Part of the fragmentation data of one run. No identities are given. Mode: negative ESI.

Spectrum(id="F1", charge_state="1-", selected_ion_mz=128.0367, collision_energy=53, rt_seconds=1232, masses=[128.0367,119.9077,91.9919,91.1115,53.9641], heights=[999,110,303,106,88])

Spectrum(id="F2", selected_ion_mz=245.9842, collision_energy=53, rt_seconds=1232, masses=[216.6781,216.6575,194.0239,158.3879,141.2869,91.9908,61.9883], heights=[21,22,23,21,20,33,999])

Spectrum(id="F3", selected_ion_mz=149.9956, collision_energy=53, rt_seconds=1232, masses=[90.7998,79.9649,61.7559,56.2981], heights=[999,868,824,770])

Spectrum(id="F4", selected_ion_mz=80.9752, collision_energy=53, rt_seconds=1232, masses=[74.3782], heights=[999])

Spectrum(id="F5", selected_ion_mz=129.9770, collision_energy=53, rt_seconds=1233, masses=[94.5690,91.9904,61.9883], heights=[45,48,999])

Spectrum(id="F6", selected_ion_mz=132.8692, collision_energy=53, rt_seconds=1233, masses=[132.8693,112.0928,71.0144,68.9959,60.0736,50.9010], heights=[999,131,138,550,120,105])

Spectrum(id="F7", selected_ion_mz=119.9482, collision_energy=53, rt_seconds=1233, masses=[72.0113,71.0166,69.2542,61.9883,57.1090,51.3876], heights=[73,80,86,999,68,64])

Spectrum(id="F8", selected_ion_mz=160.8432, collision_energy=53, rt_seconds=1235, masses=[160.8434,114.2698,63.9467], heights=[999,56,50])

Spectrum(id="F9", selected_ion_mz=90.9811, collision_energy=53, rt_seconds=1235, masses=[76.8292,64.7743], heights=[896,999])

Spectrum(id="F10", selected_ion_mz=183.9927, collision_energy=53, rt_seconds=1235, masses=[113.9903,112.9869,91.9929,69.9993,68.9958,61.9883,57.9756], heights=[216,158,150,433,999,138,151])

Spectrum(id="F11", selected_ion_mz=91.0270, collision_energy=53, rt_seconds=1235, masses=[85.9083,82.0101,80.0755,79.8776,71.0841,64.9666,59.9853,58.9020,58.0759,57.0256], heights=[952,999,762,909,712,867,728,699,830,798])

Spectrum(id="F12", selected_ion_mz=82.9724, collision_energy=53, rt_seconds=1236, masses=[73.0109,67.3045,66.4166,62.3389,53.4700], heights=[999,852,888,748,739])

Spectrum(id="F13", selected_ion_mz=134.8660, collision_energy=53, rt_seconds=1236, masses=[134.8668,127.9117,125.0510,92.0262,91.9895,89.0253,87.0126,69.9328,66.0098,65.0148], heights=[771,114,107,999,188,236,117,83,148,330])

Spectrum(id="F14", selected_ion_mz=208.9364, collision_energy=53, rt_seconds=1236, masses=[148.8204,91.9896,61.9884,55.9495], heights=[99,102,999,90])

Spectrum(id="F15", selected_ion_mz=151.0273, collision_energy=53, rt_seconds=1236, masses=[91.9934,83.6990,76.1810,54.2391,52.2078,51.2568], heights=[859,702,772,999,760,816])

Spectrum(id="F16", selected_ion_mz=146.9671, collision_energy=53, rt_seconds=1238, masses=[61.9883], heights=[999])

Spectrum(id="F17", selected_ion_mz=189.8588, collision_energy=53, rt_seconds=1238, masses=[189.8591,185.9210,161.8771,143.8665,139.9357,91.9910,87.9952,61.9883,55.8924], heights=[79,33,343,521,25,48,25,999,21])

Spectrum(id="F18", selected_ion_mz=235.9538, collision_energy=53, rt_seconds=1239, masses=[177.9911,169.9603,91.9891,61.9883], heights=[68,59,53,999])

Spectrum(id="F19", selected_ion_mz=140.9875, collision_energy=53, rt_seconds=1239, masses=[109.0073,98.0313,94.9818,70.0142,62.0491], heights=[999,960,966,864,840])

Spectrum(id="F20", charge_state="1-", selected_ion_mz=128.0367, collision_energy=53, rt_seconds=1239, masses=[94.2330,90.4658,84.9437,84.9394,80.1292,69.8569,51.1439], heights=[244,201,999,173,165,192,155])

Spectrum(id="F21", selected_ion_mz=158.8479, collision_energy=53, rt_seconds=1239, masses=[158.8482,111.5768,102.9896,96.3220,94.5693,83.6799,82.5955,77.8328,75.2336,61.1344,60.0935,59.2617,54.2132,51.0571], heights=[999,981,834,827,837,942,729,750,887,720,736,699,701,727])

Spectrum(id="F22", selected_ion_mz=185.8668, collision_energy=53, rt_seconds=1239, masses=[184.0472,157.8846,139.8740,91.9900,61.9884,57.9757], heights=[315,423,621,672,999,482])

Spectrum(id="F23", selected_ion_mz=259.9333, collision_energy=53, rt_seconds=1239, masses=[91.9891,86.7168,61.9886,54.1507,50.6564], heights=[611,344,999,244,245])

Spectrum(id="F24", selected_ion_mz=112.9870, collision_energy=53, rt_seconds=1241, masses=[112.9873,68.9958], heights=[29,999])

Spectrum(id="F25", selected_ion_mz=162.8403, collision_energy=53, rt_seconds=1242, masses=[162.8405,91.9933,61.9882,60.0759,55.9254], heights=[999,43,91,35,36])

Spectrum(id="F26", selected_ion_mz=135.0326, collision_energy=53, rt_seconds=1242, masses=[135.0326,117.0052,92.0262,91.9913,89.0250,66.0098,65.0146], heights=[657,81,999,125,329,145,305])

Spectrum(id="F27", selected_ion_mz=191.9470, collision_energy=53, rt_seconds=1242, masses=[173.9710,163.8743,145.8639,61.9884], heights=[48,103,154,999])

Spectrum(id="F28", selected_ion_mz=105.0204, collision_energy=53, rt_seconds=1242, masses=[101.0442,72.9882,59.0137], heights=[130,93,999])

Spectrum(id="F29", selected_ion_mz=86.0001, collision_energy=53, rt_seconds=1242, masses=[86.0005,61.0346,59.7538,56.2472,53.8088,52.9415], heights=[999,360,331,362,423,416])

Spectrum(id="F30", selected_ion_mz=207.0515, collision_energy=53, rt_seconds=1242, masses=[156.5323,129.5675,91.9929,78.5756,64.4280,62.8265,52.9160,51.7489,51.3831], heights=[568,538,999,535,501,447,457,456,485])

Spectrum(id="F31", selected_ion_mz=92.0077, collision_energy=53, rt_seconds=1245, masses=[70.2798,53.8519,53.6105], heights=[999,797,840])

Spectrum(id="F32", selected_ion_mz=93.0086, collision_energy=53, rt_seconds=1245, masses=[77.8455,56.0528,52.5568], heights=[999,791,851])

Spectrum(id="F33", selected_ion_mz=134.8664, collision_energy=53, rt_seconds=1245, masses=[134.8667,92.0263,91.9893,89.0250,66.0097,65.0145], heights=[623,999,132,212,138,389])

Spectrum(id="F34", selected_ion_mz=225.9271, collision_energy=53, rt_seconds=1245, masses=[189.0183,91.9922,76.2454,66.4267,65.4695,61.9883], heights=[80,67,60,73,65,999])

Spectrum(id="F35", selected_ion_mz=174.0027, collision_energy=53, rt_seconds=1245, masses=[138.9711,128.0368,111.0307,91.0562,89.9371,81.9247,77.1046,61.9883], heights=[142,191,129,119,146,108,125,999])

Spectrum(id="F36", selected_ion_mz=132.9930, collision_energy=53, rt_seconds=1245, masses=[112.9872,112.8849,107.0794,78.0613,68.9959,60.9766], heights=[253,205,209,200,999,193])

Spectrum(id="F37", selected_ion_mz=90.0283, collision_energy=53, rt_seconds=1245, masses=[90.0283,65.3158], heights=[999,626])

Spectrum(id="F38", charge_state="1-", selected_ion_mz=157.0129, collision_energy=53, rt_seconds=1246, masses=[154.8128,129.0307,91.9900,89.0250], heights=[613,588,759,999])

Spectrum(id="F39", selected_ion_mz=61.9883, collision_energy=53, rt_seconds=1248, masses=[61.9883], heights=[999])

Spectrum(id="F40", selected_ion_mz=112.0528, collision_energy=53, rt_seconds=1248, masses=[112.0532,91.3740,75.1563,57.1438], heights=[999,89,70,73])

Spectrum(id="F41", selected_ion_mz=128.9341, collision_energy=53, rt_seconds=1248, masses=[100.2959,85.0302,84.9435,74.4084,74.2961,72.6614,61.3288,57.4575], heights=[189,185,999,185,234,180,155,172])

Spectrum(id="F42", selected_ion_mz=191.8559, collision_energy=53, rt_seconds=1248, masses=[163.8737,145.8636,126.6273,110.2813,106.3322,96.3356,78.6047,78.3870,77.4229,61.9883,56.5207,55.5843], heights=[109,168,33,39,47,38,34,32,41,999,33,35])

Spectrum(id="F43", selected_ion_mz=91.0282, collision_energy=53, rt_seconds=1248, masses=[84.1695,66.9362,66.8190,52.8078], heights=[999,967,814,720])

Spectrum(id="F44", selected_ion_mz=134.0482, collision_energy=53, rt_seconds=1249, masses=[134.0486,107.0374,92.0262,88.0961,85.0790], heights=[999,393,291,202,233])

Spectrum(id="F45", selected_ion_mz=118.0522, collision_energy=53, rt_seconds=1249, masses=[118.0520,91.9899,84.0397,74.0250], heights=[852,728,591,999])

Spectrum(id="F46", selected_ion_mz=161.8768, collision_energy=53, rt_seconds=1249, masses=[143.8667,91.9939,91.9888,83.9645], heights=[999,496,595,420])

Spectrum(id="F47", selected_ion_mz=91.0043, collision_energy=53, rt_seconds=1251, masses=[74.6685,64.1928,61.3904,54.8647], heights=[998,848,830,999])

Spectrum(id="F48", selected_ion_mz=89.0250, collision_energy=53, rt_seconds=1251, masses=[89.0251,87.0095,78.5752,71.0139,59.5312], heights=[999,39,22,29,22])

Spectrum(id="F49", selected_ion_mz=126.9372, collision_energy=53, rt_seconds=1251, masses=[113.4304,82.9466,56.4834,51.6412,50.8904], heights=[163,999,117,114,119])

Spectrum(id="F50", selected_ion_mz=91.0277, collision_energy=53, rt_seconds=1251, masses=[61.1557,59.4226,56.2944,55.2729,52.8183,51.1403], heights=[999,861,861,846,852,934])

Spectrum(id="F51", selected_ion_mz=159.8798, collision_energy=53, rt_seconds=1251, masses=[159.8804,141.8701,78.1065,61.9885], heights=[529,999,209,975])

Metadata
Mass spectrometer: Thermo Q Exactive Orbitrap
Run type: pooled QC
Sample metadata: chromatography: HILIC; Merck SeQuant ZIC-HILIC (150 x 2.1 mm, 5 µm); material: Duodenum; treatment group: Quality Control
Study: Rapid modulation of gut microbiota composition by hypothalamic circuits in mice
